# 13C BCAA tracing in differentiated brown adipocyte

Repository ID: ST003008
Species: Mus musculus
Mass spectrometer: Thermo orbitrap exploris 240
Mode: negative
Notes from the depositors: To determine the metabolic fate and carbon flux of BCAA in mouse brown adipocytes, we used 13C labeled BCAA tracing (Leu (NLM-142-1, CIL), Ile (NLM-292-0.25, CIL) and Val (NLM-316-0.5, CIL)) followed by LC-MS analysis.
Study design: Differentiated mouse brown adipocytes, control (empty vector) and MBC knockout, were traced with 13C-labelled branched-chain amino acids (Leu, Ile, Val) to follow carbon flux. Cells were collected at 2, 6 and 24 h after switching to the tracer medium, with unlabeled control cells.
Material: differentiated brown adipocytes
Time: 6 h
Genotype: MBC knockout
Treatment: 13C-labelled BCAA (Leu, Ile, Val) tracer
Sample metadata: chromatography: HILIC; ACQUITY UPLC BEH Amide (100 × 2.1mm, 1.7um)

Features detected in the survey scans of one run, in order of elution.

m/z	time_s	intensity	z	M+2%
241.0013	623	1.2e5	-	-
212.0751	624	7.8e4	-	-
379.9086	625	1.2e5	-	-
343.8981	625	1.1e5	-	-
381.9739	627	7.9e4	-	-
339.9267	628	9.0e5	-	-
146.9660	628	7.6e5	-	-
96.9774	628	2.9e5	-	-
338.9304	628	2.3e5	-	-
383.9338	628	1.8e5	1	16
198.9544	628	1.4e5	-	-
279.9606	628	1.3e5	-	-
484.8791	628	6.3e4	1	-
91.0401	629	7.7e5	1	-
95.9801	629	4.7e5	-	-
303.9970	629	3.2e5	1	8
356.9410	629	2.9e5	-	-
341.9236	629	9.2e4	-	-
382.9375	629	8.9e4	-	-
303.0007	629	8.2e4	-	-
461.9116	629	7.4e4	1	-
407.9703	629	6.7e4	1	-
330.9191	630	1.4e5	1	49
89.0244	630	6.6e5	-	-
258.9211	630	3.4e5	-	-
71.0139	630	1.0e5	-	-
222.9907	630	7.7e4	-	-
91.0401	631	9.0e5	1	-
300.9681	631	4.1e5	-	-
299.9718	631	9.3e4	-	-
301.9676	631	6.8e4	-	-
179.0381	632	3.4e5	-	-
194.9397	632	6.4e4	-	-
156.9985	633	1.1e5	-	-
137.9406	635	6.6e5	-	-
132.9963	635	8.8e4	-	-
248.9733	635	6.7e4	-	-
96.9774	637	4.8e5	-	-
194.9397	637	7.0e4	-	-
149.9945	638	1.6e5	-	-
